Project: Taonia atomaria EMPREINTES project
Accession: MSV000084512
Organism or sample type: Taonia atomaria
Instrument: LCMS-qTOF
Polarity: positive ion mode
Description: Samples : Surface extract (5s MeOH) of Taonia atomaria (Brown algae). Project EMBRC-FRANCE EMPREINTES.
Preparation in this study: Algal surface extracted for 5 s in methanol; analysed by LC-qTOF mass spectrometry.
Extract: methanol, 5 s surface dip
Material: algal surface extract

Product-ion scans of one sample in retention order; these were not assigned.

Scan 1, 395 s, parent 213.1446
84.9596[100]; 150.0137[80]; 138.9911[66]
132.0034[35]; 162.0070[25]; 122.0190[19]
167.0825[18]; 125.9858[15]; 158.0772[15]
120.9806[14]; 88.0137[11]; 102.9709[9]
167.9508[9]; 143.9958[9]; 131.9299[7]
157.0011[7]; 140.0665[7]; 167.0137[6]

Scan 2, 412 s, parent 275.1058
234.9518[100]; 252.9620[46]; 273.1678[40]
229.0290[35]; 216.9412[23]; 198.9305[18]
226.9648[15]; 213.9231[13]; 212.9642[12]
207.0531[12]; 211.0184[11]; 208.9552[11]
210.9518[11]; 203.9388[9]; 224.9281[9]
235.1701[8]; 84.9598[8]; 235.9516[7]

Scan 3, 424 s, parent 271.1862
271.1875[100]; 240.2320[41]; 241.2355[8]
226.9653[6]; 254.2483[5]; 208.9556[2]
148.0178[2]; 186.9667[2]; 212.9653[2]
181.0316[2]; 190.9449[2]; 176.9717[2]
157.0616[2]; 81.0697[2]; 146.9610[2]
248.1233[1]; 95.0854[1]; 162.0067[1]

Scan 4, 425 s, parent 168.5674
97.0076[100]; 148.0184[53]; 130.0080[33]
120.0236[25]; 78.9969[22]; 84.9596[21]
88.9814[20]; 138.9912[17]; 146.9609[13]
125.0023[11]; 128.9498[11]; 86.0182[10]
111.9947[9]; 127.1230[7]; 102.0130[6]
120.9999[6]; 114.0440[5]; 106.9913[4]

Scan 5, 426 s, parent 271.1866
271.1879[100]; 240.2320[17]; 241.2362[3]
226.9664[2]; 254.2472[2]; 190.9434[1]
208.9553[1]; 148.0181[1]; 180.0173[1]
186.9660[1]; 248.1223[1]; 237.0409[1]
251.1058[1]; 269.2089[1]; 128.9509[1]
230.9939[1]; 223.0760[1]

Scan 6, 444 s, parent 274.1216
251.1065[100]; 234.9508[19]; 233.0961[19]
215.0860[16]; 248.1230[12]; 252.9611[11]
252.1093[8]; 127.1115[7]; 229.0282[7]
57.0705[6]; 228.9604[5]; 226.9658[5]
55.0544[5]; 207.0537[5]; 210.9507[4]
216.9411[4]; 211.0189[4]; 125.0957[4]

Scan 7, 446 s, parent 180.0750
56.9649[100]; 134.0125[32]; 97.9913[29]
116.0020[15]; 148.9615[6]; 157.0281[5]
98.9838[5]; 152.0233[5]; 116.9714[4]
140.9524[4]; 150.0145[4]; 171.9778[3]
74.9753[3]; 110.9966[3]

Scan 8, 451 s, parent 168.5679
97.0075[100]; 148.0180[63]; 130.0078[36]
78.9970[26]; 120.0233[25]; 88.9814[21]
138.9907[18]; 84.9593[16]; 125.0021[12]
127.1229[11]; 146.9610[9]; 86.0184[7]
128.9507[7]; 111.9945[7]; 102.0134[7]
121.0001[5]; 102.9702[4]; 114.0438[4]

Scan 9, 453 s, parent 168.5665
148.0181[100]; 97.0075[75]; 130.0079[73]
120.0231[31]; 78.9969[26]; 84.9597[26]
88.9813[21]; 127.1228[20]; 111.9947[18]
138.9910[17]; 128.9508[13]; 146.9614[12]
86.0180[12]; 120.9995[12]; 102.0129[10]
125.0026[9]; 114.0442[5]; 102.9706[4]

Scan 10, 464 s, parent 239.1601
157.0607[100]; 148.0559[20]; 199.9958[17]
194.9899[11]; 176.9809[9]; 149.0230[9]
139.0507[9]; 57.0698[8]; 203.1261[7]
195.0446[5]; 158.9693[5]; 166.0654[5]
79.0213[4]; 91.0539[4]; 140.9595[4]
169.0690[3]

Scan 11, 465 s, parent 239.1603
157.0611[100]; 148.0556[20]; 199.9965[16]
139.0502[11]; 176.9809[9]; 194.9918[8]
203.1256[8]; 57.0701[7]; 158.9706[6]
149.0238[5]; 59.0493[5]; 79.0209[3]
169.0705[3]; 91.0548[3]

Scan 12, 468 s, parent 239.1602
157.0610[100]; 199.9969[28]; 148.0562[19]
194.9908[14]; 176.9803[12]; 139.0502[8]
57.0700[8]; 158.9702[7]; 203.1241[5]
140.9594[5]; 149.0237[5]; 79.0212[5]
91.0548[5]; 150.0141[4]; 169.0706[4]
59.0496[3]; 81.0700[3]; 58.0655[3]

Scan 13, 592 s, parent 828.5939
828.6002[100]; 810.5876[70]; 184.0732[62]
811.5923[35]; 812.5944[14]; 173.0784[6]
813.6024[3]

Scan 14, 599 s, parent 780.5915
780.5996[100]; 762.5889[64]; 763.5911[29]
184.0732[14]; 764.5950[8]; 326.3771[3]

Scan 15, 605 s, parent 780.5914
762.5880[100]; 780.5990[95]; 763.5916[42]
778.5629[22]; 184.0732[20]; 764.5966[11]
326.3772[6]; 429.2990[5]

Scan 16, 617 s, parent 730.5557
730.5630[100]; 184.0735[4]; 406.3292[3]
727.5904[3]; 728.5944[1]; 502.3525[1]
428.3384[1]; 446.3468[1]; 89.0605[1]
625.4860[1]; 726.5849[1]; 133.0862[1]
360.3242[1]

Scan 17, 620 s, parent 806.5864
806.5928[100]; 804.5775[16]; 184.0729[5]
502.3550[2]; 504.3680[1]; 803.6266[1]
520.3628[1]; 522.3803[1]; 144.1019[1]
100.1120[1]; 802.6168[1]

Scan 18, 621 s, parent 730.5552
730.5623[100]; 184.0735[4]; 727.5939[2]
406.3298[2]; 625.4797[1]; 446.3457[1]
502.3492[1]; 728.5975[1]; 428.3367[1]
520.3624[1]; 89.0595[1]; 133.0869[1]

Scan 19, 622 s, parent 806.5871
806.5936[100]; 804.5775[6]; 184.0735[3]
502.3519[1]; 701.5155[1]; 522.3787[1]
504.3681[1]; 803.6225[1]; 520.3627[1]
100.1123[1]

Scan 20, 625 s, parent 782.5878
782.5941[100]; 780.5783[10]; 184.0731[3]
478.3529[1]; 522.3787[1]; 504.3687[1]
496.3649[1]

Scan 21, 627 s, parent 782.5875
782.5942[100]; 780.5787[4]; 184.0734[3]
478.3535[1]; 496.3635[1]; 522.3789[1]
504.3687[1]

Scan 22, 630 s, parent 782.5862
782.5943[100]; 184.0736[4]; 780.5792[2]
478.3532[1]; 522.3804[1]; 504.3723[1]
496.3645[1]; 677.5125[1]

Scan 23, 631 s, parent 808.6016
808.6090[100]; 806.5943[50]; 504.3689[2]
522.3785[2]

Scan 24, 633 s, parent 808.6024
808.6091[100]; 806.5941[31]; 504.3687[2]
184.0732[2]; 522.3795[1]

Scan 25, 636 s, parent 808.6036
808.6096[100]; 806.5942[9]; 504.3683[2]
184.0737[2]; 522.3774[1]; 703.5301[1]
100.1118[1]

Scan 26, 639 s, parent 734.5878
734.5936[100]; 732.5784[19]

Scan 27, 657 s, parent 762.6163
760.6095[100]; 762.6240[85]; 621.4897[5]
393.2969[4]

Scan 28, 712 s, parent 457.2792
457.2772[100]; 89.0594[2]; 133.0854[1]
414.2714[1]; 301.1416[1]; 455.2794[1]
83.0854[1]; 74.0964[1]; 313.1620[1]
455.4215[1]; 413.2642[1]; 165.0912[1]
57.0701[1]; 247.2065[1]

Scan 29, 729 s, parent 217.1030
215.1254[100]; 217.1048[88]

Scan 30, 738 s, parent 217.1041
217.1047[100]; 215.1253[90]

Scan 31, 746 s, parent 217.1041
217.1046[100]; 215.1251[77]

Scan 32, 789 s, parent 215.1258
215.1255[100]; 58.0649[3]; 172.1706[2]
213.1098[2]; 46.0649[1]; 71.0868[1]
74.0604[1]; 86.0957[1]; 102.0910[1]
61.0397[1]; 198.1265[1]; 123.1182[1]

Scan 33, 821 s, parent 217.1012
215.1256[100]; 217.1048[98]; 215.2566[3]

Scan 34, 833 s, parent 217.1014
217.1049[100]; 215.1257[98]

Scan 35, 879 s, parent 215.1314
58.0656[100]; 213.1104[90]; 74.0597[71]
172.1707[55]; 46.0658[40]; 83.0498[33]
72.0811[31]; 98.0962[26]

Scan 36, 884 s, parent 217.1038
217.1046[100]; 215.1255[99]

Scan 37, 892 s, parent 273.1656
273.1672[100]; 180.0813[22]; 271.1878[17]
167.0733[9]; 106.0659[2]; 258.1147[1]
58.0653[1]; 182.0928[1]; 195.0921[1]
227.1252[1]; 240.2316[1]

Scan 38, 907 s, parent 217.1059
215.1256[100]; 217.1048[93]

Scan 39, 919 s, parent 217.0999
215.1253[100]

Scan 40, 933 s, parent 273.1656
273.1674[100]; 180.0808[9]; 271.1521[7]
181.0884[3]; 167.0737[3]; 106.0651[1]
168.0769[1]

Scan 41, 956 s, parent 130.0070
87.0044[100]; 113.9638[86]; 96.0098[59]
77.9990[17]; 122.9640[15]; 72.9372[13]
90.9478[13]; 97.0089[9]; 68.9937[9]
105.0149[7]; 108.9589[5]; 86.0067[5]
99.0136[5]; 95.0120[5]; 111.9688[4]
82.9965[4]; 56.9651[4]; 106.0152[3]

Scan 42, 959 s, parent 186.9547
84.9597[100]; 138.9913[68]; 166.0289[57]
148.0184[28]; 130.0079[19]; 162.0078[15]
97.0081[14]; 120.9808[14]; 121.9662[12]
102.9702[11]; 125.9867[11]; 138.0335[8]
143.9967[8]; 157.0019[7]; 116.9730[5]
55.9341[5]; 146.9617[4]; 120.0231[4]

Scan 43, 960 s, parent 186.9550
84.9597[100]; 138.9912[78]; 166.0289[53]
148.0185[27]; 162.0070[18]; 120.9807[17]
130.0078[15]; 102.9704[12]; 97.0078[10]
121.9659[10]; 157.0009[9]; 125.9861[9]
138.0341[8]; 131.9740[6]; 148.9611[6]
143.9971[6]; 146.9612[6]; 174.9837[6]
